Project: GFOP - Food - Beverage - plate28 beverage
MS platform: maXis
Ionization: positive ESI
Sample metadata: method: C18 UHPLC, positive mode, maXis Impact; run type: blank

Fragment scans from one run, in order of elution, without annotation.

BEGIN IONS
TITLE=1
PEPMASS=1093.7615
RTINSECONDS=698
265.251 5
309.278 100
310.282 19
311.286 6
353.300 3
657.458 3
1090.739 3
1091.741 7
1092.231 7
1093.769 8
END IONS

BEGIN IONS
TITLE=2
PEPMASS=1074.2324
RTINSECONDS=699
265.253 3
283.264 3
309.278 42
310.283 8
311.285 2
1070.225 4
1070.729 5
1071.244 4
1071.747 3
1074.233 100
END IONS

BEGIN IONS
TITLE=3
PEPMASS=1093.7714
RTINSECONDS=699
133.087 3
265.254 5
309.278 100
310.281 25
311.290 4
657.455 2
1091.241 4
1091.731 7
1092.231 8
1093.774 10
END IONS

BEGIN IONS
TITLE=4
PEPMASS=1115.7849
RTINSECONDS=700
247.242 2
265.249 4
309.279 100
310.281 20
311.287 3
335.296 2
353.307 3
569.403 2
1113.754 2
1115.777 6
END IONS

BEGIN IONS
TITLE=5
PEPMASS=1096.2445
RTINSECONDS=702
265.251 1
283.263 1
309.278 33
310.281 8
311.289 2
1092.733 1
1093.262 2
1093.765 3
1094.271 3
1096.245 100
END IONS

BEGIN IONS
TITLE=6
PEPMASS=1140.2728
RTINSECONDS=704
265.253 2
309.279 33
310.284 8
613.429 2
1060.724 1
1074.235 2
1137.288 2
1137.789 3
1138.283 2
1140.269 100
END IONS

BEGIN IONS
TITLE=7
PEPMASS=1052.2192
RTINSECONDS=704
283.262 7
309.278 39
310.279 9
311.279 2
1048.211 8
1048.721 10
1049.222 5
1049.728 3
1050.240 4
1052.219 100
END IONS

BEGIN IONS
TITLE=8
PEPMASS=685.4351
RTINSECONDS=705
665.459 1
685.435 100
END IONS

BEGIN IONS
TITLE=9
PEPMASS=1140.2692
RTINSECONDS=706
309.278 34
310.282 8
1060.717 2
1061.223 2
1073.737 2
1096.244 2
1137.286 2
1137.803 3
1138.282 2
1140.269 100
END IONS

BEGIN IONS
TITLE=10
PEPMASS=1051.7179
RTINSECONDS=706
283.264 8
309.280 41
310.282 14
365.102 3
1047.713 17
1048.221 25
1048.718 16
1049.229 12
1049.728 5
1051.718 100
END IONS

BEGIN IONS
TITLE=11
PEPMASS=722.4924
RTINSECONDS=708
495.264 10
496.267 4
551.327 14
552.332 6
607.389 12
608.395 6
663.453 8
664.456 4
685.436 100
686.440 27
END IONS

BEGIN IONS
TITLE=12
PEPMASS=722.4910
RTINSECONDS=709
495.265 10
496.268 4
551.327 14
552.331 5
607.388 12
608.395 6
663.454 8
664.461 4
685.435 100
686.438 27
END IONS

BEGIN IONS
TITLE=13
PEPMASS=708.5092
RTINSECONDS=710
203.052 8
365.106 100
366.112 12
495.267 17
496.268 9
551.327 21
607.393 28
608.392 18
663.453 17
664.456 7
END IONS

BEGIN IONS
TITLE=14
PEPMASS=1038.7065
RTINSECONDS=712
283.265 10
309.278 24
310.279 6
1036.221 3
1036.740 2
1038.712 100
END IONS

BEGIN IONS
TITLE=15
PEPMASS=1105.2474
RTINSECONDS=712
283.262 10
284.268 5
309.279 37
310.281 8
1073.727 6
1074.229 7
1074.735 5
1103.240 4
1103.724 16
1105.249 100
END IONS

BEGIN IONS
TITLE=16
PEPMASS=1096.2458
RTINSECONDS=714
133.084 1
265.252 2
309.278 28
310.283 6
311.285 1
1092.749 1
1093.259 1
1093.762 3
1094.267 1
1096.245 100
END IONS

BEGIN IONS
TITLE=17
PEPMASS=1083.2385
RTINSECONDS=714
283.263 8
284.266 3
309.278 26
310.283 8
365.107 1
1051.722 1
1052.220 2
1080.756 2
1081.721 7
1083.239 100
END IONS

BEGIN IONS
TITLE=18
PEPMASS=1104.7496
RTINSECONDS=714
283.264 10
309.278 45
310.282 9
311.292 5
1038.710 3
1039.211 4
1073.726 6
1074.229 10
1074.738 4
1104.746 100
END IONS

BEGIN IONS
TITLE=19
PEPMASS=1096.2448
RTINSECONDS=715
133.087 1
265.253 2
309.279 27
310.281 7
311.287 1
1092.246 1
1093.265 2
1093.764 2
1094.275 1
1096.246 100
END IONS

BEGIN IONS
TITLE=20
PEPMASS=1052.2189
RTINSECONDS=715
283.260 3
309.279 31
310.281 12
311.284 2
365.103 2
1048.215 6
1048.713 6
1049.217 2
1049.741 3
1052.221 100
END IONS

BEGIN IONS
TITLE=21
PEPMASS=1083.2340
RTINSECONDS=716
283.264 12
309.279 35
310.281 9
1051.712 2
1052.218 2
1080.240 2
1080.760 2
1081.257 2
1081.715 9
1083.237 100
END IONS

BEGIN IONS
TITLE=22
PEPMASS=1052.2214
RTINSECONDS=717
283.265 4
309.279 31
310.281 7
365.102 2
1048.207 4
1048.713 6
1049.226 4
1049.729 3
1050.237 3
1052.219 100
END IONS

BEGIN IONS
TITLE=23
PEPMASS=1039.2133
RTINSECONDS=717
283.260 5
284.261 4
309.279 23
310.281 6
1036.218 2
1036.743 3
1039.212 100
END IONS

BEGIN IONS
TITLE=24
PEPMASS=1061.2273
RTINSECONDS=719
265.252 1
283.265 10
309.278 28
310.284 5
311.281 1
1058.250 2
1058.741 2
1059.230 1
1059.702 4
1061.225 100
END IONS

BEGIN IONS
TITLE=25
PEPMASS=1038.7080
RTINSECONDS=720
265.253 2
283.265 9
284.268 4
309.279 33
310.281 9
1036.221 2
1037.190 2
1038.711 100
END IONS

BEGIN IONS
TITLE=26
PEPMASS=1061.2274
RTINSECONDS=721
265.251 2
283.262 9
284.270 1
309.280 31
310.282 6
353.307 1
1058.752 2
1059.254 2
1059.711 7
1061.225 100
END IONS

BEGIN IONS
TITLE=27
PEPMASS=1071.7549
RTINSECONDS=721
133.086 3
247.242 3
265.253 10
309.279 100
310.282 24
365.104 4
1068.713 3
1069.728 10
1070.238 10
1071.752 9
END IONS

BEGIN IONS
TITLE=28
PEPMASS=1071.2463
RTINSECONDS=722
265.251 6
309.278 100
310.281 19
311.287 3
569.401 3
1039.713 3
1068.701 4
1069.209 3
1069.726 8
1071.240 7
END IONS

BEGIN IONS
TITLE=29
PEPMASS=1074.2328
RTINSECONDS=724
283.259 1
309.278 28
310.282 7
1039.206 1
1070.231 1
1070.729 1
1071.249 1
1071.740 1
1072.260 1
1074.232 100
END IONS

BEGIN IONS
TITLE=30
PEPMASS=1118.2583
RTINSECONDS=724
265.256 1
309.278 25
310.282 6
311.292 1
1038.709 1
1074.734 1
1115.268 1
1115.789 1
1116.289 2
1118.257 100
END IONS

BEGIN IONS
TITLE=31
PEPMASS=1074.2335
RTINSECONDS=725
265.250 2
309.279 23
310.283 5
525.379 1
1070.233 1
1070.741 1
1071.247 2
1071.760 2
1072.255 2
1074.232 100
END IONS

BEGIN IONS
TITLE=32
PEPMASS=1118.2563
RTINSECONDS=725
309.278 24
310.282 7
481.257 1
1051.727 2
1052.217 1
1052.719 2
1115.270 2
1115.771 2
1116.284 2
1118.257 100
END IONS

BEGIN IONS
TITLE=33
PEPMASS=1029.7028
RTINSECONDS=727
283.264 4
309.279 45
310.283 11
1025.698 10
1026.206 18
1026.704 23
1027.204 7
1027.697 7
1029.703 100
END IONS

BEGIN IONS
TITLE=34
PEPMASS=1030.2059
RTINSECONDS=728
265.249 2
283.260 3
309.279 27
310.282 7
1026.201 8
1026.706 12
1027.215 5
1027.716 3
1028.195 2
1030.206 100
END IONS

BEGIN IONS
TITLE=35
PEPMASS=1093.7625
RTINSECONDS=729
265.248 4
309.279 100
310.281 23
311.283 3
525.375 4
1061.727 4
1091.226 4
1091.738 5
1092.247 4
1093.774 9
END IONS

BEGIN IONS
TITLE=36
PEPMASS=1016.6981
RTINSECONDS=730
283.262 9
284.267 4
309.281 22
310.281 4
1014.223 3
1016.699 100
END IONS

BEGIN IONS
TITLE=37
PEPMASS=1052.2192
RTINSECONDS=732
265.255 1
283.264 1
309.278 21
310.281 6
1048.218 3
1048.712 2
1049.232 1
1049.739 2
1050.240 1
1052.219 100
END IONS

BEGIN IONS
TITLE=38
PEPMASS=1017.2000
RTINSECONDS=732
283.262 10
284.263 2
309.279 14
1017.201 100
END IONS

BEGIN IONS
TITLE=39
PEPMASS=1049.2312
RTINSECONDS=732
133.083 4
247.246 3
309.278 100
310.283 29
365.102 3
1017.198 3
1046.698 7
1047.200 8
1047.719 19
1049.239 8
END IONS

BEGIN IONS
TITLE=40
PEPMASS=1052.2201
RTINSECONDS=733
265.251 1
283.263 2
309.279 27
310.284 5
1048.215 2
1048.720 3
1049.235 2
1049.746 1
1050.249 1
1052.219 100
END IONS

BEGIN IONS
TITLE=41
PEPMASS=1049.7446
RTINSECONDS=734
109.101 3
265.253 5
309.279 100
310.281 22
365.109 4
1046.703 3
1047.204 4
1047.712 13
1048.211 22
1049.745 8
END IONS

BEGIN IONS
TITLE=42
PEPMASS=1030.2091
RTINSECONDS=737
265.251 2
283.263 2
309.278 26
310.282 5
1026.203 6
1026.701 6
1027.222 1
1027.731 2
1028.210 2
1030.207 100
END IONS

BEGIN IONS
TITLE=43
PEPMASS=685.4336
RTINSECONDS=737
365.104 4
683.633 4
685.436 100
END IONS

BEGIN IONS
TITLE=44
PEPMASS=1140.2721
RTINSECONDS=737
309.280 27
310.285 4
1052.215 7
1052.720 9
1061.228 6
1073.727 9
1074.229 9
1074.737 6
1095.737 3
1140.271 100
END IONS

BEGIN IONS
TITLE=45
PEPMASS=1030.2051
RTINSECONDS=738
265.252 2
309.278 22
310.280 3
365.108 1
1026.205 5
1026.709 4
1027.212 3
1027.713 2
1028.214 2
1030.206 100
END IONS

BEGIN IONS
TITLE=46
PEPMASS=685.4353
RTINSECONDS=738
365.097 3
683.436 3
685.434 100
END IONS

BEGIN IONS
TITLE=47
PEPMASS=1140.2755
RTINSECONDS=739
309.278 21
310.280 7
1052.222 9
1052.724 8
1061.221 4
1073.731 10
1074.231 11
1074.735 6
1075.231 4
1140.272 100
END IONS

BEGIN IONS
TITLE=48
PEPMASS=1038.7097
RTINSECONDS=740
265.251 2
283.261 8
309.279 23
310.281 7
365.103 2
1036.235 2
1036.733 3
1038.708 100
END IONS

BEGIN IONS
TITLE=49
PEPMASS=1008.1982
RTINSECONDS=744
309.279 22
310.280 5
1004.189 13
1004.696 16
1005.187 10
1005.683 5
1008.192 100
END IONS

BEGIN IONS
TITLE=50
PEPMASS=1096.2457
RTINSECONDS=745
133.086 1
265.253 2
309.278 20
310.282 5
1029.708 1
1030.206 1
1052.214 1
1093.267 1
1093.763 2
1096.244 100
END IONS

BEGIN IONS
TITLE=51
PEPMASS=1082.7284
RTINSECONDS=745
283.262 9
309.277 28
310.280 8
1016.686 3
1017.210 3
1051.716 20
1052.217 20
1052.716 9
1080.218 3
1082.733 100
END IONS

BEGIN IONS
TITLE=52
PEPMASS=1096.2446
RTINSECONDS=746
265.250 1
309.279 24
310.281 5
569.398 1
1029.699 1
1030.200 1
1051.720 1
1093.266 1
1093.770 2
1096.246 100
END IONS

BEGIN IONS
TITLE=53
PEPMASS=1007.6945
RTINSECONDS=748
283.261 4
309.279 25
310.283 10
1003.682 12
1004.196 19
1004.686 10
1005.197 15
1005.710 4
1007.694 100
END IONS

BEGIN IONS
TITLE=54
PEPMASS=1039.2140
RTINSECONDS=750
283.263 5
284.264 1
309.279 13
310.294 3
1037.698 4
1039.214 100
END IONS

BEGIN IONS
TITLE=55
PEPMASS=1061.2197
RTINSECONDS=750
283.263 8
284.263 2
309.279 25
310.283 6
1029.697 4
1030.213 6
1030.712 2
1058.700 2
1059.713 9
1061.224 100
END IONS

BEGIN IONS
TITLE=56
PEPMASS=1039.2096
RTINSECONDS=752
89.062 1
283.261 6
284.270 2
309.279 19
310.284 4
1036.234 2
1036.733 1
1037.691 4
1039.209 100
END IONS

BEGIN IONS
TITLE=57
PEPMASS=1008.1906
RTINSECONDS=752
283.262 3
309.280 23
310.280 9
1004.190 10
1004.682 8
1005.190 6
1006.218 3
1008.195 100
END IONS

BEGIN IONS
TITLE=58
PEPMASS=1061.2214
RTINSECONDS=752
283.263 8
309.277 19
310.282 5
1029.703 4
1030.195 5
1030.714 3
1058.743 2
1059.703 14
1061.225 100
END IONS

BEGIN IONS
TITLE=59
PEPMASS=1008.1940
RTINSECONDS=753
309.277 25
310.282 3
1004.197 6
1004.692 15
1005.194 3
1005.698 4
1006.225 3
1006.683 3
1008.191 100
END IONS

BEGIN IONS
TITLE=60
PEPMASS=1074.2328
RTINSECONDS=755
265.254 1
309.279 18
310.281 6
311.287 1
365.109 1
525.293 1
1071.259 1
1071.737 1
1072.258 1
1074.233 100
END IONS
